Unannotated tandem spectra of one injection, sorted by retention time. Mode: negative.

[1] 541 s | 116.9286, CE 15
92.0250 (0.11)
92.0286 (0.25)
99.9258 (1.00)
116.9315 (0.11)

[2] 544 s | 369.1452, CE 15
95.0484 (0.17)
96.9704 (0.18)
111.0460 (0.40)
124.0079 (0.24)
137.0616 (0.25)
143.0502 (0.22)
147.0432 (0.32)
165.0924 (0.49)
177.9812 (0.17)
183.0064 (0.18)
205.2233 (0.25)
233.1542 (1.00)
234.1623 (0.57)
248.0218 (0.50)
259.0962 (0.21)
284.1012 (0.30)
297.1839 (0.24)
301.1395 (0.19)
301.1465 (0.78)
301.1591 (0.41)
353.1761 (0.64)
355.1824 (0.22)

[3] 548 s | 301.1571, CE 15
78.9553 (0.27)
78.9601 (0.78)
93.8753 (0.14)
95.9634 (0.16)
96.9724 (0.40)
103.9742 (0.22)
148.9012 (0.18)
157.0141 (0.16)
166.9768 (0.32)
168.8861 (0.14)
170.8070 (0.14)
195.8177 (1.00)
200.7874 (0.18)
218.1842 (0.17)
229.0111 (0.14)
251.0015 (0.28)
252.9413 (0.18)
258.8726 (0.14)
277.9091 (0.36)
282.8709 (0.15)
283.1074 (0.14)
288.0300 (0.24)

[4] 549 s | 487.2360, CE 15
96.9606 (0.07)
186.9308 (0.01)
193.0871 (0.01)
202.8807 (0.01)
212.8270 (0.01)
254.9120 (0.01)
274.2277 (0.01)
310.2857 (0.01)
321.2336 (0.01)
325.2549 (0.01)
368.7026 (0.03)
374.2803 (0.01)
386.8155 (0.01)
403.1082 (0.01)
404.0602 (0.01)
411.0463 (0.01)
436.3999 (0.01)
443.4080 (0.01)
453.1752 (0.02)
470.7947 (0.01)
472.2900 (0.01)
487.2374 (1.00)

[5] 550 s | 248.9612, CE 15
59.0363 (0.62)
93.0379 (0.78)
112.9846 (1.00)
152.0598 (0.69)
177.0901 (0.78)
178.0619 (0.88)
184.0852 (0.47)
196.0531 (0.47)
206.1664 (0.47)
207.1398 (0.47)
223.0377 (0.81)

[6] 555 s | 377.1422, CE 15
84.9376 (0.05)
99.9257 (0.08)
100.9323 (0.11)
116.9280 (0.45)
117.9285 (0.04)
183.0125 (0.33)
184.0161 (0.04)
185.0078 (0.05)
202.0037 (0.04)
225.0602 (0.07)
254.0969 (0.04)
311.1689 (1.00)
312.1680 (0.08)
312.1749 (0.06)
315.1422 (0.12)
331.1388 (0.04)
342.1288 (0.07)
361.1391 (0.04)
377.1434 (0.33)

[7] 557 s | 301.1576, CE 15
96.9701 (1.00)
99.9261 (0.49)
115.9200 (0.93)
122.9921 (0.37)
138.9094 (0.42)
173.0602 (0.61)
188.0475 (0.46)
189.0163 (0.42)
212.0370 (0.44)
218.8865 (0.54)
247.0855 (0.37)
249.9393 (0.37)
281.0887 (0.44)

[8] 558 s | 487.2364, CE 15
96.9612 (0.06)
115.9189 (0.01)
119.0523 (0.01)
123.8758 (0.01)
137.0621 (0.04)
171.0962 (0.01)
184.1464 (0.02)
224.0643 (0.01)
279.2444 (0.01)
324.3545 (0.01)
328.7627 (0.01)
348.0178 (0.01)
361.1825 (0.01)
361.8633 (0.01)
370.2923 (0.01)
390.6759 (0.02)
412.3062 (0.03)
420.4833 (0.01)
426.3447 (0.02)
450.3782 (0.01)
481.9648 (0.01)
487.2374 (1.00)

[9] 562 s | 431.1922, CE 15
78.9599 (0.10)
143.8991 (0.42)
144.9049 (0.56)
145.9130 (0.12)
152.9947 (0.17)
159.8909 (0.31)
160.8929 (0.12)
160.8999 (0.20)
161.9080 (0.15)
162.9159 (0.25)
187.9228 (0.32)
188.9285 (0.23)
201.9383 (0.10)
235.0973 (0.11)
249.1126 (0.11)
262.8280 (0.14)
306.6837 (0.11)
319.1525 (0.15)
326.8480 (0.10)
412.1682 (0.10)
413.1848 (0.16)
431.1910 (1.00)

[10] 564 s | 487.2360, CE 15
96.9610 (0.11)
97.0656 (0.01)
105.0353 (0.02)
116.9318 (0.02)
125.0611 (0.01)
186.9303 (0.02)
201.0700 (0.01)
279.1088 (0.01)
281.8405 (0.01)
311.1692 (0.01)
319.1614 (0.02)
323.8510 (0.01)
385.1059 (0.01)
395.3062 (0.01)
400.0741 (0.01)
420.9360 (0.02)
428.4962 (0.01)
441.1247 (0.01)
444.4568 (0.01)
449.1906 (0.01)
451.2808 (0.01)
487.2373 (1.00)

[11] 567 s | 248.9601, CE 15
91.0200 (0.30)
112.9847 (0.60)
119.0489 (0.25)
151.0781 (1.00)
165.0548 (0.32)
165.0941 (0.28)
171.0547 (0.26)
197.0628 (0.61)
202.1023 (0.28)
212.9668 (0.58)
223.0967 (0.91)
233.0471 (0.58)
247.1030 (0.32)

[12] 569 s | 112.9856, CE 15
66.0384 (0.11)
73.8404 (0.12)
99.9248 (1.00)
100.1459 (0.17)

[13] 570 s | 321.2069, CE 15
79.9590 (0.07)
96.9586 (0.07)
99.9261 (0.06)
116.9289 (0.04)
118.9466 (0.05)
119.0488 (0.17)
121.0257 (0.11)
144.9631 (0.07)
183.0016 (0.07)
183.0108 (0.18)
188.9267 (0.05)
197.0276 (0.13)
239.0760 (0.06)
241.0859 (0.06)
252.1259 (0.04)
261.0052 (0.05)
267.2445 (0.05)
279.2336 (1.00)
279.8297 (0.06)
279.9018 (0.04)
293.1164 (0.06)
321.2083 (0.16)

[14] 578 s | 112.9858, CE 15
50.9967 (0.07)
99.9254 (1.00)
100.2084 (0.05)
105.1782 (0.07)

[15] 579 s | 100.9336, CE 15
80.0923 (1.00)
92.0294 (0.85)

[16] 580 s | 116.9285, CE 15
58.0354 (0.07)
65.0800 (0.17)
68.9670 (0.13)
72.9296 (0.22)
75.9872 (0.10)
85.0446 (0.16)
87.0721 (0.08)
94.0054 (0.07)
99.9260 (1.00)
100.9252 (0.06)
101.0936 (0.06)
101.1021 (0.06)
102.0038 (0.08)
107.0904 (0.07)
108.0281 (0.08)
111.0550 (0.06)
116.9293 (0.57)

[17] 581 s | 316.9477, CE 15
99.9284 (0.35)
112.9848 (0.41)
114.9335 (0.41)
116.9248 (0.70)
116.9320 (0.54)
121.0297 (0.39)
122.8961 (0.25)
163.0458 (0.64)
164.1070 (0.48)
179.0356 (0.34)
183.9451 (0.52)
188.1316 (0.29)
204.0860 (0.27)
210.0303 (0.29)
241.0851 (0.32)
246.0932 (0.36)
248.0961 (0.30)
251.0781 (0.34)
251.1288 (0.48)
255.1963 (0.32)
259.0598 (1.00)

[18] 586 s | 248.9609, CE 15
92.9440 (0.38)
112.9849 (0.38)
123.0070 (0.40)
148.0513 (1.00)
149.0238 (0.80)
151.1795 (0.38)
165.0536 (0.38)
207.1429 (0.73)
218.0936 (0.98)
234.1133 (0.75)
235.1218 (0.67)

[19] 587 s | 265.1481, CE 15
78.9931 (0.40)
92.0261 (0.95)
96.9590 (0.30)
97.9590 (0.96)
136.9448 (0.56)
149.9969 (0.47)
155.0699 (0.38)
156.0735 (0.64)
165.9808 (0.27)
178.8869 (0.27)
193.9676 (0.27)
201.0046 (0.33)
205.9359 (0.95)
206.9884 (0.89)
211.0441 (0.27)
221.1144 (1.00)
222.1055 (0.27)
223.0372 (0.27)
223.0776 (0.31)
261.0788 (0.85)

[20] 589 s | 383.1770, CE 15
100.9265 (0.63)
104.9508 (0.24)
112.9869 (0.26)
116.9273 (1.00)
117.9249 (0.28)
117.9291 (0.19)
118.9269 (0.35)
118.9303 (0.26)
145.0133 (0.26)
171.9055 (0.44)
251.2410 (0.42)
270.0501 (0.18)
271.2333 (0.24)
300.2483 (0.37)
305.0061 (0.26)
312.1757 (0.22)
321.1681 (0.28)
337.1492 (0.21)
337.1790 (0.34)
338.1863 (0.37)
339.1623 (0.65)
383.1754 (0.97)

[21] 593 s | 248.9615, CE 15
116.9278 (1.00)
116.9313 (0.76)
154.0209 (0.70)
195.0427 (0.83)
196.0497 (0.74)
223.0395 (0.96)
232.9594 (0.61)
233.1143 (0.51)

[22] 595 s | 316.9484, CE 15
96.9620 (0.26)
112.9256 (0.28)
112.9871 (1.00)
116.9251 (0.22)
116.9295 (0.68)
135.0441 (0.43)
152.0117 (0.47)
159.8943 (0.24)
175.0284 (0.45)
180.0317 (0.85)
199.8490 (0.33)
205.0504 (0.35)
220.0857 (0.38)
222.9717 (0.79)
227.9912 (0.40)
252.9836 (0.28)
262.0378 (0.26)
262.0733 (0.55)
272.1411 (0.33)

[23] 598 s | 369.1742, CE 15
84.9398 (0.06)
99.9260 (0.15)
100.9340 (0.08)
116.9292 (0.92)
117.9292 (0.06)
118.9274 (0.11)
183.0096 (0.07)
211.9707 (0.07)
225.0049 (0.07)
239.2443 (0.08)
241.2161 (0.10)
243.0717 (0.09)
254.1080 (0.08)
261.0550 (0.06)
296.9052 (0.17)
304.9883 (0.12)
305.1549 (0.12)
305.2847 (0.06)
311.1711 (0.36)
323.1684 (0.11)
326.1871 (0.09)
369.1739 (1.00)

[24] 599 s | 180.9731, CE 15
120.0570 (0.39)
129.5431 (0.92)
137.0258 (1.00)

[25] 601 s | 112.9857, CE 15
50.3284 (0.28)
99.3433 (0.20)
99.9265 (1.00)

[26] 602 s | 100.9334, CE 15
99.9241 (1.00)
99.9285 (0.57)
100.9263 (0.25)
100.9331 (0.59)

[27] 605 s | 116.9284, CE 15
56.0338 (0.16)
62.0421 (0.09)
76.0969 (0.12)
80.9248 (0.09)
99.9261 (1.00)
100.9273 (0.12)
101.9313 (0.15)
116.9250 (0.05)
116.9305 (0.28)

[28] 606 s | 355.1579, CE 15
84.9380 (0.15)
99.9269 (0.18)
100.9360 (0.09)
116.9286 (1.00)
117.9316 (0.20)
120.9301 (0.06)
138.9121 (0.07)
150.0220 (0.06)
160.0768 (0.08)
163.0234 (0.11)
177.0895 (0.07)
226.2268 (0.10)
254.8085 (0.10)
290.1292 (0.08)
291.1458 (0.15)
293.1558 (0.12)
294.1594 (0.17)
309.1487 (0.23)
311.1306 (0.09)
311.1682 (0.25)
312.1693 (0.08)
355.1558 (0.87)

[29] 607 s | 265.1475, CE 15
69.0329 (0.28)
90.0337 (0.40)
96.9568 (0.18)
96.9607 (1.00)
100.9325 (0.31)
118.0307 (0.51)
163.0387 (0.40)
167.0468 (0.31)
171.9819 (0.33)
179.0702 (0.35)
196.8725 (0.48)
221.9150 (0.31)
236.9340 (0.79)
237.1020 (0.48)
265.1440 (0.68)
265.1506 (0.94)

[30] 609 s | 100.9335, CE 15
99.9258 (1.00)

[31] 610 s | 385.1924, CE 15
100.9339 (0.14)
112.9829 (0.09)
116.9281 (0.65)
117.9285 (0.27)
118.9260 (0.18)
119.9326 (0.12)
167.0324 (0.13)
175.0966 (0.10)
176.9769 (0.12)
184.0218 (0.08)
234.9893 (0.10)
256.1971 (0.07)
294.1199 (0.07)
312.1686 (0.08)
322.1853 (0.34)
340.1686 (0.09)
340.2029 (0.22)
341.1100 (0.07)
341.2054 (0.12)
342.2068 (0.12)
366.1818 (0.11)
385.1891 (1.00)

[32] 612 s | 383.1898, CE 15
84.9380 (0.06)
86.9552 (0.05)
99.9259 (0.11)
100.9337 (0.22)
112.9893 (0.05)
113.0317 (0.05)
116.9286 (0.85)
117.1262 (0.07)
117.9292 (0.17)
129.9227 (0.04)
203.1510 (0.04)
224.2063 (0.09)
232.9450 (0.08)
251.9431 (0.05)
253.2550 (0.11)
268.0228 (0.06)
276.2255 (0.05)
311.1689 (0.14)
319.1784 (0.07)
321.2060 (0.06)
340.1962 (0.05)
383.1891 (1.00)

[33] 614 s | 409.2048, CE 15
100.9339 (0.68)
108.9410 (0.24)
131.0403 (0.27)
150.0390 (0.32)
166.9916 (0.65)
190.8229 (0.24)
206.8979 (1.00)
206.9901 (0.30)
260.2437 (0.57)
269.9502 (0.38)
293.3307 (0.64)
295.0602 (0.40)
312.0982 (0.29)
319.2092 (0.32)
323.2025 (0.29)
335.2340 (0.54)
339.2155 (0.35)
344.1554 (0.52)
349.2133 (0.35)
353.2024 (0.73)
365.1889 (0.25)
409.2057 (0.92)

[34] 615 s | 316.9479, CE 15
112.9852 (0.91)
116.9283 (1.00)
116.9579 (0.31)
123.0054 (0.25)
135.0085 (0.33)
136.9894 (0.49)
144.0469 (0.89)
145.0632 (0.48)
171.0634 (0.31)
177.9274 (0.20)
184.0969 (0.20)
204.0301 (0.28)
214.8028 (0.47)
241.0907 (0.24)
244.1523 (0.25)
251.1317 (0.19)
256.9735 (0.28)
259.9977 (0.29)
274.0564 (0.67)
279.0280 (0.32)

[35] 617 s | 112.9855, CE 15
99.9262 (1.00)

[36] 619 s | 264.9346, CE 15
96.9597 (1.00)
112.9852 (0.49)
123.0112 (0.58)
144.9158 (0.77)
145.0422 (0.53)
154.9928 (0.72)
157.0116 (0.79)
166.9587 (0.40)
198.9533 (0.33)
199.0396 (0.33)
205.9378 (0.47)
211.0400 (0.35)
225.2212 (0.67)
226.1124 (0.40)
235.9464 (0.79)

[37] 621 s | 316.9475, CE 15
112.9826 (0.16)
112.9867 (1.00)
116.9287 (0.24)
124.0074 (0.43)
166.9965 (0.36)
194.0699 (0.40)
197.1581 (0.24)
200.1654 (0.41)
255.1950 (0.24)
300.1303 (0.38)

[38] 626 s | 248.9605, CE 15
99.9274 (0.21)
109.9360 (0.21)
116.9284 (0.18)
132.0458 (0.38)
146.0736 (0.26)
150.0588 (0.40)
160.9646 (1.00)
181.9915 (0.64)
207.9983 (0.42)
210.0332 (0.38)

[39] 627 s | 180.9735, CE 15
109.0300 (0.22)
116.9320 (0.23)
119.0491 (1.00)
138.0565 (0.15)

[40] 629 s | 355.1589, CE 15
99.9285 (0.14)
116.9287 (0.85)
117.9282 (0.39)
139.0809 (0.14)
157.0397 (0.11)
163.9580 (0.28)
167.0340 (0.11)
204.9779 (0.30)
213.0605 (0.15)
218.8739 (0.18)
220.0597 (0.09)
293.1632 (0.09)
293.9890 (0.18)
309.1549 (0.11)
310.1545 (0.10)
310.1705 (0.10)
311.1646 (0.09)
311.1719 (0.38)
331.2703 (0.09)
339.1219 (0.08)
343.7606 (0.20)
355.1580 (1.00)

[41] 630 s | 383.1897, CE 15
114.9503 (0.09)
116.9289 (0.18)
117.9293 (0.09)
124.0094 (0.22)
124.0162 (0.15)
128.9567 (0.13)
134.0074 (0.10)
235.0273 (0.08)
295.1702 (0.10)
306.8727 (0.11)
309.8732 (0.10)
320.9860 (0.11)
321.1858 (0.08)
339.1633 (0.14)
339.1974 (0.07)
341.1975 (0.10)
341.2076 (0.14)
365.1796 (0.07)
383.1888 (1.00)

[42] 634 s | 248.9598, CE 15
100.9359 (0.48)
108.0221 (1.00)
121.0308 (0.42)
155.0237 (0.29)
167.0519 (0.27)
183.0305 (0.29)
183.1272 (0.33)
206.9804 (0.37)
234.1159 (0.77)

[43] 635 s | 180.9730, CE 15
97.9351 (1.00)
119.0460 (0.40)

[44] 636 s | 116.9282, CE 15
53.9460 (0.22)
57.9166 (0.24)
80.8778 (1.00)
82.8928 (0.41)
85.0383 (0.27)
94.0489 (0.51)
94.9587 (0.53)
99.9259 (0.48)
100.8589 (0.22)
116.9283 (0.30)

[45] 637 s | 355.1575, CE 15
85.0738 (0.27)
88.9694 (0.11)
96.9609 (0.15)
100.9322 (0.57)
116.9280 (1.00)
117.1208 (0.12)
117.1528 (0.13)
186.9275 (0.12)
194.9872 (0.16)
199.7880 (0.09)
201.0377 (0.19)
269.0407 (0.20)
283.1240 (0.10)
283.1682 (0.25)
292.7181 (0.20)
294.1528 (0.14)
300.1185 (0.14)
309.3161 (0.37)
311.1346 (0.17)
311.1633 (0.25)
312.1699 (0.23)
355.1621 (0.37)

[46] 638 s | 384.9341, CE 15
102.9312 (0.50)
123.0073 (0.38)
124.0086 (0.40)
143.0717 (0.56)
165.0915 (0.44)
183.0118 (0.56)
195.0453 (1.00)
250.9575 (0.31)
322.1905 (0.42)
340.1936 (0.40)
342.1622 (0.38)
342.2006 (0.65)

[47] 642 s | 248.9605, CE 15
79.9588 (1.00)
104.0123 (0.74)
117.9293 (0.49)
138.0327 (0.40)
165.0002 (0.55)
204.1160 (0.55)
205.9631 (0.47)
219.0687 (0.47)
225.0572 (0.38)

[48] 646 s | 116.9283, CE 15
99.9267 (1.00)

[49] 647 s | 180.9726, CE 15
93.8995 (0.37)
108.0232 (1.00)
155.0476 (0.66)

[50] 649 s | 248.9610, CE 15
62.0285 (0.47)
99.9241 (0.70)
100.1199 (0.43)
101.9334 (0.70)
141.0577 (0.57)
153.0356 (0.34)
166.9958 (0.79)
174.9721 (1.00)
192.9558 (0.53)
206.0574 (0.51)
219.8609 (0.32)
221.0771 (0.68)
225.0602 (0.77)
233.1175 (0.38)
235.1208 (0.64)

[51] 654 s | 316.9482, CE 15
99.9240 (0.45)
112.9848 (1.00)
119.0478 (0.50)
121.0318 (0.66)
134.8960 (0.39)
148.0523 (0.80)
167.0339 (0.48)
206.8975 (0.61)
224.0905 (0.61)
235.0366 (0.30)
272.0169 (0.36)

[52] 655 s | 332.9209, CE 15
92.9275 (0.32)
96.9632 (0.27)
109.1461 (0.39)
109.9385 (1.00)
123.0097 (0.31)
177.0811 (0.29)
178.0482 (0.53)
178.0593 (0.49)
186.0617 (0.36)
204.9915 (0.25)
223.0427 (0.32)
234.0355 (0.34)
245.0421 (0.59)
253.0493 (0.44)
254.0548 (0.34)
255.0565 (0.44)
265.0438 (0.54)

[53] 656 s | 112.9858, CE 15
51.4097 (0.51)
53.2503 (0.44)
58.8474 (0.49)
64.2020 (0.33)
66.4219 (0.74)
74.1084 (0.60)
74.4825 (0.37)
76.7899 (0.35)
81.6221 (0.51)
91.6122 (0.53)
99.9238 (0.86)
100.9296 (0.58)
101.8409 (1.00)
103.6535 (0.37)
108.7016 (0.69)

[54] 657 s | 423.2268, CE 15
80.9649 (0.72)
81.9674 (0.11)
99.9249 (0.11)
132.9617 (0.51)
177.9986 (0.15)
190.9910 (0.24)
197.0491 (0.28)
206.0602 (0.26)
228.1292 (0.14)
235.9532 (0.17)
241.2141 (0.21)
265.0639 (0.17)
291.0905 (0.17)
329.9939 (0.13)
335.1796 (0.11)
345.4209 (0.17)
361.2712 (0.16)
380.3208 (0.17)
383.1919 (0.40)
398.8655 (0.11)
423.2213 (1.00)
423.2319 (0.51)

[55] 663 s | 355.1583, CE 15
93.0349 (0.04)
96.9597 (0.04)
98.9546 (0.11)
99.9242 (0.25)
100.9339 (0.07)
110.9916 (0.05)
116.9286 (0.56)
117.0424 (0.05)
118.9264 (0.08)
190.1247 (0.05)
225.2213 (0.06)
283.1812 (0.12)
291.0949 (0.06)
293.1571 (0.10)
310.1493 (0.07)
311.1663 (0.13)
311.1757 (0.07)
314.0995 (0.08)
321.3874 (0.21)
326.1238 (0.06)
337.1422 (0.05)
355.1584 (1.00)

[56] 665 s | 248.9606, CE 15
89.9391 (0.37)
91.0171 (0.73)
150.0015 (0.37)
171.0698 (0.59)
174.0390 (0.37)
179.0208 (0.41)
184.0991 (1.00)
205.1211 (0.73)
223.0966 (0.39)
234.1096 (0.80)
240.8536 (0.46)

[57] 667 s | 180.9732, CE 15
97.0034 (0.97)
115.0412 (1.00)

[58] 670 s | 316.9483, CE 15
100.9333 (0.59)
112.9846 (1.00)
120.0589 (0.44)
192.9638 (0.71)

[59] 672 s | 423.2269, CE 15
80.9650 (0.45)
82.0130 (0.11)
83.9651 (0.13)
125.9673 (0.13)
138.0346 (0.21)
166.1956 (0.14)
171.1357 (0.15)
227.1246 (0.11)
242.8020 (0.16)
252.0877 (0.22)
258.9040 (0.16)
297.0770 (0.19)
314.2605 (0.15)
335.1684 (0.13)
335.8011 (0.16)
350.6808 (0.13)
381.2139 (0.17)
385.9236 (0.12)
393.0829 (0.15)
399.4581 (0.12)
409.1781 (0.12)
423.2281 (1.00)

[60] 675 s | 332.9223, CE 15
101.9362 (0.12)
110.0246 (0.25)
112.9869 (0.33)
128.9596 (0.19)
132.0189 (0.19)
152.0702 (0.18)
161.0668 (0.22)
203.9408 (0.18)
221.0832 (0.21)
228.0345 (0.14)
233.9745 (0.11)
234.1228 (0.27)
242.0564 (0.16)
253.0513 (1.00)
273.9857 (0.15)
274.0050 (0.10)
298.7767 (0.15)
310.0736 (0.22)
314.0049 (0.27)

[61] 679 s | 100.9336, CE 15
100.9237 (1.00)
100.9338 (0.60)

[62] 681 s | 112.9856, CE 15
75.1098 (0.58)
85.8882 (0.69)
90.9798 (0.58)
97.9300 (0.85)
99.9248 (1.00)

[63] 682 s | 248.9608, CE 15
71.0502 (1.00)
112.9829 (0.52)
144.0585 (0.49)
168.9818 (0.75)

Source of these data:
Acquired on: Waters SYNAPT G2-S
